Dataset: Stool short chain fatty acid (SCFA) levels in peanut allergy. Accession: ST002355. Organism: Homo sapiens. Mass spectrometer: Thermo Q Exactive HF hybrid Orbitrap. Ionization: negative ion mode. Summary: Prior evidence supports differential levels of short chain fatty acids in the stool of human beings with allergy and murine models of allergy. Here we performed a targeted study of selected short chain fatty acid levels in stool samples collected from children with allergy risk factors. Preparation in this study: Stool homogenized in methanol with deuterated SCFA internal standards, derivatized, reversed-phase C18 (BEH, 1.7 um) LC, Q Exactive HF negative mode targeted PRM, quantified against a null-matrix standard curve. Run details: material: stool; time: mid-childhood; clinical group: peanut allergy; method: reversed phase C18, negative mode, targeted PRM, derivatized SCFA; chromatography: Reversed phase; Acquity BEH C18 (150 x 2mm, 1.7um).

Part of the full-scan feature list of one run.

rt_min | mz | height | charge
7.83 | 174.997 | 2.1e4 | -
7.83 | 235.992 | 1.5e4 | -
7.83 | 252.099 | 1.5e4 | -
7.84 | 164.046 | 1.3e4 | -
7.84 | 339.911 | 7.0e3 | -
7.84 | 207.984 | 5.8e3 | -
7.84 | 296.089 | 7.3e3 | -
7.84 | 492.807 | 6.3e3 | -
7.84 | 163.039 | 6.0e3 | -
7.84 | 411.882 | 5.7e3 | -
7.84 | 169.086 | 5.3e3 | -
7.85 | 159.066 | 1.1e4 | -
7.85 | 350.013 | 6.8e3 | -
7.85 | 227.924 | 5.7e3 | -
7.85 | 309.880 | 5.6e3 | -
7.85 | 200.919 | 5.3e3 | -
7.86 | 370.887 | 1.2e4 | -
7.86 | 193.926 | 6.9e3 | -
7.86 | 334.881 | 5.8e3 | -
7.86 | 447.910 | 5.0e3 | -
7.86 | 194.966 | 4.9e3 | -
7.86 | 339.912 | 8.0e3 | -
7.87 | 301.031 | 6.5e3 | -
7.87 | 366.931 | 6.1e3 | -
7.87 | 174.914 | 2.3e4 | -
7.87 | 374.907 | 2.0e4 | -
7.87 | 204.937 | 7.2e3 | -
7.87 | 152.925 | 6.2e3 | -
7.88 | 308.145 | 1.5e4 | -
7.88 | 250.103 | 1.2e4 | -
7.88 | 296.108 | 1.1e4 | -
7.88 | 210.884 | 5.3e3 | -
7.89 | 343.090 | 1.4e4 | -
7.89 | 273.064 | 1.1e4 | -
7.89 | 223.095 | 1.0e4 | -
7.89 | 196.922 | 7.7e3 | -
7.89 | 171.019 | 6.3e3 | -
7.89 | 201.895 | 5.6e3 | -
7.89 | 226.970 | 5.5e3 | -
7.89 | 305.126 | 5.4e3 | -
